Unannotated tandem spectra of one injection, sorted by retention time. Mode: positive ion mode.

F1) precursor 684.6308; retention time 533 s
59.0628:37 60.0650:3 341.3028:2 383.3154:20 384.3189:44 385.3217:34 409.3310:30 410.3343:67 411.3372:63 412.3510:9 413.3525:7 438.3744:3 439.3704:3 550.4892:7 551.4911:23 577.5192:8 578.5222:22 579.5252:100 607.5649:12 667.5753:4

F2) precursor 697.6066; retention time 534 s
59.0622:28 73.0785:2 107.1015:1 266.2867:2 312.3398:7 369.3539:6 370.3568:7 410.3383:5 411.3375:4 422.3300:3 579.5281:5 580.5139:5 582.5099:2 582.5389:8 599.4973:5 599.5190:2 661.6851:2 679.6699:37 679.6956:21 680.6260:7 697.5994:100

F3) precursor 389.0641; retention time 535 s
116.9686:29 134.9792:5 152.9896:2 195.0365:100 371.0546:17 389.0648:5

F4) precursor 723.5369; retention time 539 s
59.0627:10 323.2258:25 341.2356:3 379.2564:3 397.2644:2 603.5041:1 607.5026:2 608.5604:2 621.5108:1 663.5218:31 664.5349:1 681.5273:1 706.5037:3 723.5420:100

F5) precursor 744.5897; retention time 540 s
118.0863:2 123.1192:2 177.1634:1 184.0737:11 189.1640:1 191.1824:1 197.0816:16 231.1027:1 235.1415:2 245.1169:1 245.2253:1 259.2444:1 265.2528:2 269.2348:1 287.1620:1 287.2386:2 308.2930:16 339.2904:11 341.3206:4 361.2677:2 369.3350:4 423.3843:9 445.3221:2 564.5386:2 603.5336:53 608.5663:3 629.5416:13 681.5624:1 708.5634:1 709.5912:2 709.6110:5 726.5983:7 727.5341:6 727.5660:11 727.6298:3 744.5823:100

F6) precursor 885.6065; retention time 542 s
116.9698:2 184.0743:19 185.0775:3 195.0368:47 320.3331:5 321.3361:4 675.6782:4 686.6772:4 687.6799:28 689.6963:3 704.6935:5 705.6928:33 723.7032:3 867.7471:100 868.7079:4 885.6159:22

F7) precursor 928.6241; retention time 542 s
184.0741:8 543.3143:2 825.5658:10 868.6069:51 870.6927:100 928.6352:18

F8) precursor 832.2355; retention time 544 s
184.0725:12 221.0848:3 281.0507:5 341.0180:2 355.0698:17 429.0894:3 503.1060:2 647.5949:3 689.6425:11 690.6462:100 691.6501:87 832.2379:67

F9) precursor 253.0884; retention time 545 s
59.0634:47 88.9376:3 114.9528:3 116.9686:78 134.9801:6 152.9896:3 195.0371:100 253.0905:9

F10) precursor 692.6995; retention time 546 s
59.0625:17 577.5162:69 634.6484:1 675.5170:2 692.7007:100

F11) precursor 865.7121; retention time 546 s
547.4721:2 548.4746:4 549.4858:1 550.4940:3 573.4870:1 574.4912:3 575.5043:5 576.5068:11 578.5206:1 592.4865:1 602.5220:1 682.6439:6 690.6376:1 806.6357:14 812.7187:1 830.7325:7 837.6794:1 838.6799:1 848.7357:3 862.9263:1 865.7078:100

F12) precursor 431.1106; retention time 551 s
116.9683:15 134.9787:4 195.0358:73 237.0836:100 431.1128:10

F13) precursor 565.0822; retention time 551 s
116.9687:3 195.0355:30 268.9501:2 310.9939:3 329.0078:11 353.0409:4 371.0548:100 565.0844:8

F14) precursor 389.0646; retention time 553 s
116.9688:30 134.9789:4 195.0367:100 371.0551:20 389.0632:6

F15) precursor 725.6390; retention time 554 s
59.0630:17 184.9595:1 410.3213:1 411.3443:4 411.3612:1 411.3715:1 425.3598:1 551.4950:1 551.5182:1 605.5547:2 627.5381:2 707.7221:2 723.3096:2 725.6380:100

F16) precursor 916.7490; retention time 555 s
184.0732:8 599.5012:29 601.5167:27 602.5280:2 603.5274:7 617.5087:5 821.4694:3 851.5070:4 858.6907:100 863.7507:4 872.7041:4 881.7560:96 898.7366:3 899.7621:11

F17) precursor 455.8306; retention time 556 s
86.0982:2 163.0149:3 320.1974:2 321.2101:100 322.2135:3 339.2206:8 344.9433:3 395.3772:3 407.3189:15 455.8349:30

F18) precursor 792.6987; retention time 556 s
83.0889:1 100.1134:15 184.0718:1 354.2914:1 493.3910:1 549.5222:1 590.4590:1 605.5452:3 606.5518:3 607.5580:16 640.6369:1 650.6453:1 651.5249:1 651.6562:1 677.6319:1 733.5379:1 734.5685:3 734.6108:1 756.5798:2 762.4980:1 792.7064:100

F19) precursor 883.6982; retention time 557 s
184.0739:11 711.6246:7 835.6160:12 872.7084:100 873.7074:5 883.7010:37

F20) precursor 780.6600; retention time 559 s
59.0636:5 88.0770:3 184.0761:1 221.0468:2 222.0485:2 223.0473:3 339.2929:1 389.3059:4 392.2982:3 437.3619:3 439.3770:1 463.2974:1 473.3371:1 474.3310:1 475.3275:7 493.3466:2 523.4743:2 549.4857:7 551.5084:1 575.5045:3 577.5194:7 597.4911:3 603.5330:3 605.5444:2 607.5641:1 639.5760:2 640.6219:2 640.6357:3 721.4534:2 721.5060:1 727.6053:4 745.6240:29 762.6523:1 763.6312:6 778.1642:1 780.6689:100

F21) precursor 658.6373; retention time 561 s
360.3540:12 640.6258:100

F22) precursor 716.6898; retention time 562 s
59.0632:28 339.2927:1 356.9697:1 378.2725:1 459.3546:1 575.4984:1 600.5073:1 601.5184:1 609.2507:1 621.3317:1 680.6363:1 699.4845:1 699.5976:1 716.6879:100

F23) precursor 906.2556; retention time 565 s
59.0645:1 184.0723:1 207.0316:1 221.0852:3 266.9974:1 281.0517:4 295.1013:1 341.0168:4 355.0684:12 369.1236:1 415.0413:1 429.0875:16 503.0985:1 503.1168:1 577.1299:1 651.1453:1 835.6606:1 847.6985:2 848.7098:1 870.7581:2 871.7444:1 871.7809:1 872.7011:1 889.2419:2 894.6990:3 895.6830:1 906.2528:100

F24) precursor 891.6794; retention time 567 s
184.0725:3 279.2367:1 339.2879:1 504.3435:8 573.4833:2 574.4866:3 575.5039:7 576.5071:13 577.5189:8 578.5226:16 590.4540:7 591.4925:9 592.4998:19 594.5109:1 601.5223:5 602.5206:12 603.5332:3 604.5378:6 617.5144:7 618.5197:18 619.5242:3 620.5313:7 689.6410:4 707.5073:2 750.5576:1 793.6686:1 804.5616:2 824.5508:2 838.7311:1 856.7458:11 872.7059:14 873.7175:3 874.7643:7 886.7179:1 887.7134:1 891.6832:100

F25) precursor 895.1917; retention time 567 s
146.9817:14 467.2513:4 575.5054:4 576.5046:9 577.5096:11 603.5251:7 604.5432:8 605.5411:8 689.6418:23 690.6477:11 711.6238:81 712.6295:38 835.6180:100 836.6187:76 859.7676:12 895.1931:70

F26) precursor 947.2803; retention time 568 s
59.0623:6 184.0782:2 359.3133:2 360.3275:2 361.3215:2 504.3421:2 556.3151:2 570.3234:3 571.3423:3 572.3185:4 578.2559:2 579.2747:1 590.4456:2 649.0179:2 690.6462:2 712.6292:3 717.6753:1 753.6141:3 753.6275:2 762.6578:2 763.6687:2 835.6654:1 852.5549:1 872.7083:1 874.7275:1 887.5481:1 887.6226:2 888.7646:4 894.6808:6 894.7186:2 895.6988:6 915.6309:3 925.1978:3 930.5808:2 930.6549:1 947.2784:100

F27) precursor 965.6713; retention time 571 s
116.9691:3 195.0358:72 648.5880:2 689.6618:2 771.6040:4 771.6364:2 821.5920:2 880.6678:8 880.7020:3 894.6796:11 895.6765:5 895.7153:5 896.6892:6 897.7100:2 902.6602:4 905.6291:2 905.6585:2 921.6433:2 948.8561:2 965.6718:100

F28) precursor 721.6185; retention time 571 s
59.0632:6 155.0164:2 423.3712:4 424.3882:2 580.5372:11 606.5502:100 649.6181:4 704.3755:2 704.5435:6 704.6096:3 721.6190:29

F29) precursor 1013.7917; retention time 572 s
59.0637:2 239.2375:2 373.2578:1 383.2807:2 401.2893:5 402.2904:2 427.3065:2 428.3163:2 552.5072:2 575.5571:1 576.5672:2 577.5629:2 594.5779:3 595.5894:2 612.5969:4 613.5960:8 641.6190:1 818.6051:2 818.6444:1 819.6351:52 872.7073:2 995.8584:24 995.9159:2 996.6454:2 1013.8009:100

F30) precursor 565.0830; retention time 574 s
116.9684:3 195.0358:28 268.9486:4 295.0014:2 310.9959:6 329.0081:12 353.0437:4 371.0546:100 565.0801:6

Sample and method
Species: Mus musculus
Run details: strain: BKS (C57BLKS/J); method: QTOF positive mode; material: sciatic nerve; genotype: wild type; time: 36 weeks of age; treatment: control diet
Dataset: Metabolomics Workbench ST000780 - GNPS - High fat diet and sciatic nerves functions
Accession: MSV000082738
